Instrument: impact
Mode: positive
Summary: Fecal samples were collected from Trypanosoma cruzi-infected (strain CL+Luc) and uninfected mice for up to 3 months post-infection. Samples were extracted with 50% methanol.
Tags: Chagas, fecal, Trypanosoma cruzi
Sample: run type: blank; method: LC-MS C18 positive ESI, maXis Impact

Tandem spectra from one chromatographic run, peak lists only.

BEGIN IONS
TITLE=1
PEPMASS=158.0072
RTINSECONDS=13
79.0064 61
89.9471 12
90.9539 29
94.9960 15
97.0138 74
97.9765 13
101.9484 20
104.0024 27
107.0024 39
107.9573 23
113.9700 10
114.9792 13
116.9798 7
117.9516 9
118.9502 13
120.0306 10
124.9805 34
125.0047 18
125.9685 14
128.9394 9
128.9558 8
133.9505 11
133.9693 12
134.9809 14
136.9604 8
142.9900 100
153.0050 14
153.9608 32
END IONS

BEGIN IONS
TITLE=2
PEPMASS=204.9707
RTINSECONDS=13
74.9614 12
84.9674 100
89.9472 15
90.9552 31
102.9767 49
108.9649 19
114.9774 22
118.9503 18
125.9921 12
135.9492 22
136.9591 12
138.9968 25
152.9566 8
156.9816 10
157.0069 10
164.9854 20
168.9285 11
173.0111 9
174.9890 53
175.9922 9
178.9521 16
182.9804 8
184.9749 11
186.9590 10
187.9561 8
188.9779 11
191.9493 13
200.9509 9
END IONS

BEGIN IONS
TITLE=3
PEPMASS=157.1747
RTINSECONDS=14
79.0049 40
84.0834 29
88.0256 11
94.9987 10
97.0149 86
98.1032 7
99.0205 13
103.9992 10
105.0089 11
106.9754 20
106.9965 18
107.9527 7
108.9695 8
111.9691 19
114.9806 8
115.9749 13
116.9820 35
125.0059 26
133.9868 71
134.1482 9
134.9625 10
134.9867 13
139.0768 10
140.1277 8
140.1478 86
142.9901 100
152.9526 17
157.1760 54
END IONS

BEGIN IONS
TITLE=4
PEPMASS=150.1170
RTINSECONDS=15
81.0727 12
82.0208 9
84.9675 26
85.0321 5
86.9700 9
88.0826 59
89.0865 13
96.0814 9
100.0231 9
101.0302 7
104.0182 10
105.0082 7
105.0528 6
110.0657 9
114.0973 15
123.1217 7
127.0022 9
132.0106 8
132.1053 53
133.1082 20
136.9368 9
141.1543 7
150.1168 100
END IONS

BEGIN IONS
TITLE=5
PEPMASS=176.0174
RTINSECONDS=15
81.0016 65
84.9660 65
88.9614 58
90.9547 95
95.0142 74
97.0095 42
100.9958 47
106.9987 37
114.9741 51
120.9894 54
125.0076 100
146.9701 37
149.0198 54
154.0082 81
158.0018 47
158.9716 81
END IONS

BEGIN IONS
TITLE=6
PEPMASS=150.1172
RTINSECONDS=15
75.0713 5
79.0087 6
79.0595 6
80.0540 5
81.0424 6
81.0796 3
82.0209 9
84.9663 52
88.0825 79
91.9582 4
97.0154 12
99.0108 10
102.9775 5
105.0080 9
108.9955 4
114.0973 27
118.0386 4
118.9882 5
120.0510 10
122.0129 5
123.1237 4
128.0217 5
132.0890 6
132.1079 42
133.1095 13
139.0002 4
140.1507 7
150.1171 100
END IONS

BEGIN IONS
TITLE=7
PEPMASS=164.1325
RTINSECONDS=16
78.9970 12
84.9673 41
86.0108 8
88.0670 6
88.0816 27
93.0723 10
95.0081 8
97.0056 15
101.0009 5
102.0964 38
102.9731 7
116.9676 10
118.0921 42
119.0964 7
120.1106 22
122.0890 6
123.9840 9
133.9823 29
134.9472 7
134.9823 8
136.9536 10
136.9682 7
141.9795 6
142.9896 41
143.9912 8
151.9902 10
154.9419 11
164.1328 100
END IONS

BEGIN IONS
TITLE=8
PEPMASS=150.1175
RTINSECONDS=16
79.0035 8
80.9989 16
84.9670 68
87.0001 7
88.0830 47
88.9975 15
90.9542 7
91.0631 13
97.0152 23
99.0127 14
102.9752 16
104.0017 9
104.0537 7
105.0089 9
114.0753 10
114.0982 7
120.9863 12
122.0156 12
122.0247 15
123.0183 14
127.0046 7
131.0431 8
132.1084 100
135.0006 8
135.9972 7
139.0312 7
144.9901 10
150.1175 87
END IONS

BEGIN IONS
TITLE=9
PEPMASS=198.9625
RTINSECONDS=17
84.9678 30
97.0114 13
101.0306 9
102.9756 11
116.9353 12
120.9618 20
120.9877 8
128.9857 8
132.9613 10
135.9512 12
138.9681 19
140.9693 9
142.9550 11
143.0635 13
152.9558 21
156.9696 28
158.9763 9
165.0398 10
168.9794 18
172.9858 13
174.9887 100
176.0143 9
176.9802 45
177.9839 14
184.9790 13
192.9874 15
193.0090 18
194.9958 16
END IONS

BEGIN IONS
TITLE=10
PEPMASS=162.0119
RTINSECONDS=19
74.9446 6
78.9967 18
84.9661 59
91.0611 15
94.0707 8
97.0002 22
102.9740 9
103.0323 15
113.0066 11
115.9530 5
115.9764 14
116.9747 13
117.9521 11
118.0842 12
119.9484 14
120.1079 17
121.0340 11
133.9836 34
135.0152 11
136.9487 7
140.9896 23
142.9904 100
151.9960 14
END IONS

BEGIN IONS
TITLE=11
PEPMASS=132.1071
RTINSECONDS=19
84.9667 100
86.1018 34
87.0489 7
89.9643 6
90.9541 6
96.9968 13
102.9775 15
115.9721 8
116.9378 6
116.9979 6
120.9864 8
122.0254 6
END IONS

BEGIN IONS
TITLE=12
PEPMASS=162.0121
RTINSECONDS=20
75.9612 5
84.9661 34
90.9532 7
94.9983 5
95.0145 8
96.0043 5
97.0023 15
97.9712 6
102.9765 23
104.0006 13
106.9717 13
111.0294 5
113.0087 12
115.0142 12
115.9725 9
116.9796 9
117.9892 5
120.9890 7
125.9876 5
128.9883 14
132.0130 7
133.0215 6
133.0680 5
133.9843 62
134.9469 9
142.9890 100
151.9918 5
152.9569 11
END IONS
